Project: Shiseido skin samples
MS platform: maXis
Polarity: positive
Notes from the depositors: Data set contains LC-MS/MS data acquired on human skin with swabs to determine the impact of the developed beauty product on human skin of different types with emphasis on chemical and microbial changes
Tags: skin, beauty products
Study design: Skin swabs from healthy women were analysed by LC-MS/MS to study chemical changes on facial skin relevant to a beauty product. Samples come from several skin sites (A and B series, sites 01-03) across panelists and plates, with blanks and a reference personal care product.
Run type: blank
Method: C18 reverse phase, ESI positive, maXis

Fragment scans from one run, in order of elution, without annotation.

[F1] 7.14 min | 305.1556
	115.075 | 13
	144.912 | 14
	158.966 | 5
	160.940 | 10
	288.983 | 7
	303.143 | 6
	303.162 | 5
	303.191 | 5
	305.157 | 100

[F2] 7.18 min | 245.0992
	111.115 | 8
	141.019 | 9
	180.114 | 11
	189.004 | 6
	194.133 | 12
	221.149 | 15
	223.069 | 7
	229.074 | 10
	245.099 | 100

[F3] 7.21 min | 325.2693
	83.091 | 43
	111.121 | 48
	175.145 | 44
	205.087 | 61
	232.056 | 37
	244.980 | 31
	265.252 | 50
	277.092 | 42
	290.299 | 55
	307.151 | 62
	325.268 | 100

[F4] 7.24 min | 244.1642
	89.059 | 82
	169.121 | 100
	172.098 | 66
	185.129 | 72
	202.960 | 63
	208.015 | 42
	213.153 | 52
	217.130 | 43
	219.107 | 47
	221.144 | 66
	223.049 | 61
	227.152 | 10
	228.104 | 68

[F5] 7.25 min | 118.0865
	100.022 | 5
	101.021 | 15
	118.086 | 100

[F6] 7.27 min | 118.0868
	74.993 | 3
	118.086 | 100

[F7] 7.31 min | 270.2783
	84.089 | 16
	135.005 | 16
	190.958 | 14
	223.146 | 12
	255.089 | 3
	270.278 | 100

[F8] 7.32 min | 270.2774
	141.004 | 10
	247.951 | 10
	253.016 | 16
	270.280 | 100

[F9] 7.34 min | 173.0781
	155.935 | 42
	173.079 | 100

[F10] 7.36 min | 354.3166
	97.040 | 6
	113.009 | 6
	131.090 | 4
	147.080 | 6
	221.156 | 8
	223.057 | 5
	279.028 | 5
	295.283 | 8
	310.237 | 6
	313.294 | 3
	314.297 | 10
	314.327 | 7
	320.361 | 12
	330.328 | 7
	331.302 | 72
	331.361 | 8
	332.206 | 5
	332.308 | 6
	333.324 | 4
	349.306 | 13
	351.366 | 3
	354.315 | 100

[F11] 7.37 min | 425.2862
	173.155 | 7
	218.936 | 6
	278.895 | 11
	319.089 | 5
	338.867 | 7
	391.251 | 5
	409.260 | 6
	421.484 | 4
	423.156 | 4
	425.286 | 100

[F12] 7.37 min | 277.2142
	161.134 | 80
	165.049 | 96
	193.000 | 66
	231.048 | 100
	237.128 | 63
	237.909 | 47
	263.073 | 88

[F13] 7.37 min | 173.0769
	135.923 | 13
	148.055 | 14
	173.075 | 100

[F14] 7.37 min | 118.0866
	100.024 | 23
	118.085 | 100

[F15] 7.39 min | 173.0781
	173.075 | 100
	173.520 | 4

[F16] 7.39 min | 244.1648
	99.041 | 18
	180.953 | 100
	185.127 | 92
	202.103 | 99
	215.084 | 64
	215.125 | 52

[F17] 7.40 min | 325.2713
	190.948 | 13
	290.866 | 15
	300.927 | 18
	321.287 | 11
	325.272 | 100

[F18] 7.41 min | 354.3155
	99.064 | 13
	127.094 | 12
	131.089 | 13
	149.098 | 12
	153.098 | 28
	177.134 | 16
	239.203 | 18
	240.921 | 10
	295.288 | 11
	301.262 | 12
	313.290 | 44
	331.301 | 100
	331.334 | 16
	332.300 | 14
	333.242 | 22
	333.295 | 10
	333.342 | 12
	336.195 | 11
	338.982 | 12
	349.278 | 10
	349.317 | 15
	354.316 | 73

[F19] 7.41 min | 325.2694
	308.134 | 4
	325.270 | 100

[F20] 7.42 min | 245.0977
	97.102 | 26
	164.106 | 8
	177.056 | 9
	180.119 | 5
	185.130 | 33
	194.140 | 13
	203.143 | 13
	209.985 | 11
	212.144 | 28
	213.140 | 12
	221.280 | 5
	230.150 | 11
	233.083 | 8
	245.098 | 100

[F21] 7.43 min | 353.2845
	95.024 | 12
	96.013 | 6
	131.093 | 6
	143.090 | 6
	151.097 | 8
	222.065 | 6
	222.977 | 6
	234.166 | 5
	273.058 | 7
	308.910 | 6
	313.285 | 41
	314.292 | 6
	323.210 | 5
	331.199 | 4
	331.299 | 100
	331.382 | 6
	332.295 | 10
	336.126 | 6
	349.272 | 6
	349.315 | 20
	351.210 | 6
	351.296 | 5

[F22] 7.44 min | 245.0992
	114.961 | 19
	124.086 | 25
	179.110 | 33
	185.127 | 28
	190.149 | 21
	194.135 | 31
	206.792 | 27
	214.242 | 20
	221.149 | 100
	230.151 | 32
	233.162 | 30
	245.097 | 58

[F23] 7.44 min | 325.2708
	142.999 | 31
	186.022 | 25
	229.907 | 20
	323.261 | 7
	325.268 | 100

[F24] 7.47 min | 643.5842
	153.006 | 12
	171.011 | 26
	193.121 | 11
	289.159 | 12
	309.289 | 10
	313.208 | 10
	317.151 | 16
	369.241 | 8
	370.874 | 7
	378.819 | 20
	391.305 | 10
	392.308 | 9
	403.257 | 7
	442.795 | 8
	454.949 | 11
	483.110 | 9
	536.996 | 8
	594.893 | 8
	607.401 | 10
	608.973 | 7
	625.350 | 9
	643.586 | 100

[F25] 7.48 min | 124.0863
	123.095 | 12
	123.949 | 4
	124.086 | 100

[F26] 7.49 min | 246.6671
	116.968 | 16
	130.979 | 18
	146.070 | 14
	177.106 | 24
	201.058 | 12
	203.115 | 28
	203.135 | 36
	203.259 | 21
	212.146 | 45
	221.150 | 84
	222.156 | 20
	223.143 | 20
	245.098 | 100

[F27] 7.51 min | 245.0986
	97.101 | 18
	124.087 | 11
	176.107 | 11
	186.112 | 10
	201.073 | 13
	203.138 | 26
	212.143 | 28
	221.910 | 3
	243.112 | 13
	245.102 | 100

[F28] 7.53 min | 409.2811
	101.072 | 43
	154.984 | 37
	157.002 | 33
	157.149 | 17
	172.994 | 62
	224.130 | 40
	231.059 | 25
	249.074 | 34
	270.131 | 61
	305.026 | 35
	341.142 | 52
	371.174 | 27
	392.133 | 16
	409.278 | 100

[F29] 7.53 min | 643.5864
	96.089 | 13
	121.011 | 12
	121.102 | 18
	152.999 | 18
	154.003 | 13
	155.017 | 24
	171.013 | 45
	173.015 | 14
	236.224 | 24
	300.271 | 19
	313.192 | 15
	336.198 | 12
	351.247 | 17
	368.854 | 14
	391.305 | 38
	393.307 | 10
	450.923 | 13
	510.764 | 14
	526.837 | 14
	597.789 | 14
	599.851 | 10
	643.581 | 100

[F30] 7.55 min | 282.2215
	85.104 | 28
	204.096 | 24
	236.206 | 22
	282.222 | 100

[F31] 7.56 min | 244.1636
	165.122 | 54
	180.153 | 100
	200.116 | 96
	204.142 | 81
	212.147 | 79
	225.091 | 79

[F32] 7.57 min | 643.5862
	121.010 | 19
	139.022 | 12
	152.990 | 22
	155.015 | 18
	156.024 | 16
	171.012 | 57
	174.019 | 13
	321.105 | 24
	343.211 | 14
	391.303 | 51
	392.306 | 19
	407.305 | 12
	439.847 | 15
	459.380 | 11
	596.761 | 12
	598.729 | 11
	606.771 | 12
	618.200 | 24
	622.590 | 9
	625.147 | 11
	640.512 | 10
	643.588 | 100

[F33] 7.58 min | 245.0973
	121.079 | 25
	147.118 | 17
	152.984 | 13
	194.131 | 25
	203.143 | 28
	212.143 | 55
	212.909 | 10
	219.066 | 18
	221.148 | 19
	238.913 | 11
	243.107 | 22
	245.099 | 100

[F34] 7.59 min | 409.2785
	138.987 | 21
	152.998 | 6
	156.994 | 31
	171.013 | 16
	192.009 | 7
	276.847 | 11
	294.990 | 19
	327.277 | 20
	369.219 | 13
	371.823 | 23
	372.888 | 20
	388.270 | 17
	393.197 | 16
	409.283 | 100

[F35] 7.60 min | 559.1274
	214.863 | 9
	242.941 | 10
	267.032 | 3
	279.005 | 8
	285.027 | 6
	299.054 | 8
	301.204 | 4
	302.208 | 7
	331.197 | 8
	345.017 | 3
	373.108 | 12
	375.094 | 6
	415.260 | 4
	451.967 | 4
	501.153 | 6
	511.775 | 4
	529.004 | 6
	545.914 | 5
	557.378 | 7
	559.129 | 100

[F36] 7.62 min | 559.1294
	189.035 | 4
	201.002 | 2
	227.053 | 2
	240.155 | 6
	251.077 | 2
	286.002 | 3
	287.012 | 4
	288.009 | 3
	288.998 | 4
	297.083 | 3
	298.081 | 4
	300.066 | 2
	302.054 | 5
	331.212 | 3
	361.180 | 3
	372.102 | 3
	375.068 | 3
	382.838 | 4
	427.166 | 4
	478.909 | 2
	485.106 | 3
	559.129 | 100

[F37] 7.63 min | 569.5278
	83.089 | 9
	95.085 | 11
	131.080 | 9
	259.285 | 5
	285.264 | 12
	295.197 | 11
	308.911 | 9
	330.132 | 5
	331.219 | 14
	355.196 | 8
	363.868 | 6
	369.245 | 7
	414.778 | 7
	448.462 | 10
	531.821 | 10
	538.376 | 6
	539.155 | 10
	551.437 | 5
	553.478 | 6
	567.400 | 7
	567.661 | 10
	569.533 | 100

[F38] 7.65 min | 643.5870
	95.009 | 12
	138.989 | 9
	171.015 | 28
	171.048 | 14
	171.986 | 8
	179.053 | 11
	215.136 | 11
	241.939 | 11
	301.996 | 13
	359.283 | 10
	365.155 | 8
	391.309 | 28
	393.306 | 8
	476.337 | 8
	501.289 | 12
	548.380 | 7
	606.783 | 9
	618.496 | 13
	627.006 | 7
	641.415 | 7
	641.949 | 17
	643.582 | 100

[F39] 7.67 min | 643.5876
	121.013 | 7
	149.132 | 6
	171.013 | 32
	173.028 | 8
	227.205 | 6
	295.193 | 7
	306.902 | 5
	330.859 | 4
	373.295 | 8
	389.279 | 7
	390.857 | 5
	391.303 | 11
	392.306 | 11
	407.297 | 14
	504.855 | 5
	624.988 | 6
	626.719 | 6
	627.845 | 4
	638.884 | 4
	639.603 | 6
	641.344 | 4
	643.588 | 100

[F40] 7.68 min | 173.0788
	128.947 | 10
	133.568 | 7
	155.931 | 11
	173.079 | 100

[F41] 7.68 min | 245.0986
	155.098 | 11
	186.105 | 10
	186.997 | 14
	203.790 | 2
	221.151 | 16
	228.987 | 14
	245.098 | 100

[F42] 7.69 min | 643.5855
	153.002 | 13
	171.013 | 25
	213.079 | 5
	230.930 | 7
	233.173 | 3
	282.880 | 4
	301.894 | 6
	328.877 | 6
	351.216 | 7
	391.312 | 17
	392.318 | 11
	445.030 | 8
	464.252 | 6
	475.309 | 9
	506.845 | 5
	529.288 | 8
	554.731 | 4
	579.226 | 6
	595.961 | 6
	629.054 | 5
	641.593 | 6
	643.586 | 100

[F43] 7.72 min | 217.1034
	80.947 | 11
	217.106 | 100

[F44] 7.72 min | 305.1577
	135.121 | 6
	200.165 | 7
	234.901 | 5
	263.898 | 6
	265.100 | 6
	270.790 | 6
	285.286 | 4
	288.891 | 5
	302.135 | 3
	305.160 | 100

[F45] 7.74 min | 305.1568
	236.993 | 7
	252.954 | 5
	264.134 | 4
	285.277 | 6
	303.172 | 9
	305.157 | 100

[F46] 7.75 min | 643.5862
	153.004 | 7
	155.018 | 14
	171.018 | 41
	177.110 | 5
	209.089 | 5
	247.841 | 7
	305.076 | 4
	390.292 | 4
	391.306 | 31
	394.210 | 7
	394.302 | 6
	443.988 | 4
	458.185 | 5
	462.802 | 7
	472.800 | 5
	482.403 | 4
	516.427 | 6
	585.162 | 4
	601.963 | 4
	618.975 | 4
	641.587 | 5
	643.584 | 100

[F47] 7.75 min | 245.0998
	100.974 | 19
	174.074 | 13
	185.129 | 34
	187.126 | 24
	212.240 | 9
	213.151 | 16
	215.885 | 17
	221.156 | 18
	229.192 | 19
	243.111 | 22
	245.100 | 100

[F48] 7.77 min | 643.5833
	137.016 | 7
	138.018 | 10
	153.007 | 6
	156.021 | 8
	171.010 | 23
	173.012 | 10
	181.057 | 8
	239.099 | 9
	293.201 | 7
	297.270 | 6
	307.796 | 8
	311.296 | 11
	359.097 | 6
	391.306 | 31
	392.316 | 7
	410.869 | 7
	428.045 | 9
	548.764 | 7
	625.485 | 9
	628.742 | 7
	640.513 | 12
	643.587 | 100

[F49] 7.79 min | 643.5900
	122.022 | 8
	171.014 | 26
	238.880 | 8
	304.855 | 16
	307.193 | 8
	312.293 | 12
	326.822 | 15
	347.294 | 9
	368.256 | 10
	371.164 | 8
	373.298 | 8
	374.806 | 13
	383.126 | 9
	391.301 | 20
	392.316 | 8
	393.786 | 8
	394.311 | 12
	408.327 | 9
	498.840 | 8
	589.320 | 11
	621.018 | 9
	643.586 | 100

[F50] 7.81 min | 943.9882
	140.067 | 11
	177.117 | 17
	214.003 | 14
	353.215 | 11
	375.194 | 15
	474.716 | 12
	511.425 | 5
	583.190 | 12
	610.153 | 16
	676.047 | 6
	693.417 | 11
	712.657 | 8
	778.297 | 12
	790.685 | 11
	827.655 | 8
	917.910 | 18
	924.218 | 7
	925.714 | 8
	932.480 | 11
	941.847 | 4
	943.998 | 100

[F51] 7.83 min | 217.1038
	80.946 | 11
	138.029 | 10
	149.082 | 6
	176.949 | 9
	202.110 | 12
	217.107 | 100

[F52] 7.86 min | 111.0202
	87.003 | 71
	99.132 | 26
	101.011 | 100
	109.023 | 93

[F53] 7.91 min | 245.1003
	177.065 | 23
	184.882 | 11
	194.132 | 15
	201.867 | 19
	203.137 | 17
	229.099 | 14
	245.099 | 100

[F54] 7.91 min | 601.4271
	262.027 | 2
	264.931 | 11
	307.037 | 6
	331.302 | 6
	332.305 | 5
	373.189 | 6
	384.428 | 4
	409.026 | 7
	423.009 | 7
	481.254 | 6
	499.250 | 4
	525.140 | 6
	531.084 | 5
	601.424 | 100

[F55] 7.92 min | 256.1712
	95.015 | 7
	101.060 | 32
	139.988 | 40
	148.959 | 26
	189.986 | 33
	193.974 | 48
	203.138 | 27
	206.997 | 29
	207.965 | 26
	221.016 | 24
	222.146 | 32
	230.153 | 39
	239.146 | 100

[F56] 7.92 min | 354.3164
	75.026 | 5
	95.017 | 5
	131.090 | 5
	147.085 | 9
	245.112 | 5
	308.914 | 7
	313.292 | 19
	331.303 | 100
	332.302 | 25
	349.311 | 16
	352.176 | 5
	354.317 | 53

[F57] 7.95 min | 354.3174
	82.946 | 4
	95.017 | 5
	97.044 | 6
	99.063 | 5
	99.079 | 4
	111.120 | 7
	113.028 | 5
	115.006 | 5
	117.079 | 5
	131.090 | 7
	251.272 | 9
	288.939 | 5
	313.295 | 20
	315.286 | 5
	315.318 | 4
	318.100 | 5
	318.863 | 7
	331.304 | 100
	332.309 | 25
	336.677 | 5
	349.312 | 21
	354.317 | 92

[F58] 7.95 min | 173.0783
	94.899 | 28
	130.037 | 23
	173.079 | 100

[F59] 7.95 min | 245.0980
	180.980 | 15
	184.884 | 9
	203.139 | 23
	212.140 | 16
	221.145 | 17
	245.098 | 100

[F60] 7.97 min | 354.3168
	82.949 | 6
	99.063 | 12
	131.092 | 11
	147.082 | 9
	153.093 | 11
	194.192 | 6
	253.278 | 8
	293.856 | 7
	313.295 | 32
	314.293 | 23
	325.727 | 4
	331.302 | 100
	332.306 | 33
	345.183 | 7
	349.322 | 6
	350.305 | 7
	354.315 | 51

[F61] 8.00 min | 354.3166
	79.019 | 6
	80.947 | 4
	93.036 | 6
	95.016 | 11
	118.077 | 4
	125.138 | 7
	131.090 | 9
	139.077 | 8
	139.148 | 5
	147.079 | 5
	197.224 | 5
	213.165 | 8
	222.906 | 5
	313.289 | 15
	314.300 | 10
	331.236 | 5
	331.301 | 100
	332.300 | 16
	333.308 | 6
	345.314 | 4
	349.313 | 21
	354.320 | 71

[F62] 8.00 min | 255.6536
	85.100 | 12
	95.030 | 45
	116.973 | 47
	133.089 | 22
	151.932 | 25
	171.983 | 18
	173.969 | 28
	223.135 | 25
	224.094 | 19
	232.914 | 22
	235.054 | 25
	239.115 | 25
	239.149 | 100
	240.155 | 19
	246.069 | 38
	248.766 | 7

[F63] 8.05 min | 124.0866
	123.073 | 10
	123.092 | 10
	123.113 | 6
	124.088 | 100
